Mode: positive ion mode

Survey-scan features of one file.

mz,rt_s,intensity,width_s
102.011,573,5.1e0,3
112.961,574,1.5e1,10
306.893,574,3.0e0,5
148.971,575,4.1e0,5
149.949,576,6.1e0,7
146.976,576,4.1e0,6
101.506,576,3.0e0,5
337.290,576,7.1e0,4
114.980,577,9.1e0,4
102.504,577,3.0e0,4
111.987,578,1.5e1,4
111.519,578,1.8e1,10
101.012,578,6.1e0,4
117.937,579,6.1e0,4
184.984,579,1.7e1,3
112.959,579,1.6e1,5
113.021,580,1.3e1,7
117.962,580,8.1e0,3
114.971,580,1.0e1,4
147.965,580,6.7e0,8
176.973,580,6.1e0,3
161.980,580,3.0e0,5
111.982,581,1.9e1,8
158.002,581,1.7e1,3
117.939,581,4.1e0,5
156.964,582,9.9e0,5
138.975,582,6.2e0,4
243.875,582,6.1e0,3
100.015,582,6.0e0,3
110.019,582,3.4e1,11
115.967,582,2.3e1,4
146.985,582,4.1e0,5
153.982,583,7.1e0,7
110.519,584,5.1e0,7
100.509,584,2.9e1,49
171.995,585,1.5e1,2
143.962,585,2.2e1,8
111.519,585,2.2e1,5
137.993,585,8.8e0,3
112.517,586,1.3e1,4
165.989,586,5.1e0,5
115.965,587,1.9e1,12
130.006,587,1.0e1,8
243.893,587,8.1e0,3
182.957,588,7.1e0,5
100.014,588,3.0e0,3
125.973,589,5.1e0,5
111.986,590,1.5e1,4
117.934,590,8.1e0,7
187.965,590,5.1e0,6
101.505,590,5.1e0,12
190.932,590,3.0e0,5
102.030,591,7.1e0,3
144.983,591,6.1e0,4
101.509,591,5.1e0,4
176.971,591,4.7e0,8
112.516,591,1.2e1,2
102.007,592,4.1e0,4
140.994,593,1.2e1,6
199.990,593,8.1e0,5
124.954,593,5.1e0,5
165.989,594,6.1e0,5
159.969,594,1.5e1,2
142.961,594,8.1e0,3
275.882,594,7.1e0,5
149.948,594,4.1e0,3
139.992,595,1.9e1,5
154.991,595,1.5e1,6
153.976,596,6.5e0,2
112.960,597,1.3e1,4
502.257,597,4.1e0,5
143.960,598,1.9e1,5
112.516,598,1.2e1,5
144.984,598,5.3e0,3
183.961,598,4.1e0,5
111.522,599,2.1e1,13
113.013,599,1.4e1,4
184.987,599,2.3e1,5
100.019,599,5.1e0,6
339.289,599,4.1e0,3
127.967,599,4.1e0,3
143.964,600,1.7e1,11
159.966,600,1.3e1,4
236.939,600,7.1e0,3
187.979,600,4.7e0,5
183.084,600,5.1e0,7
111.987,601,2.1e1,5
139.986,601,2.0e1,4
303.880,601,7.1e0,5
199.985,601,7.1e0,5
126.961,601,8.1e0,7
416.226,601,7.1e0,7
114.974,602,9.1e0,11
171.995,603,1.0e1,5
110.517,603,5.3e0,8
100.507,603,2.7e1,7
112.515,603,1.2e1,4
145.963,603,8.9e0,4
101.071,604,7.3e0,5
147.967,604,5.1e0,5
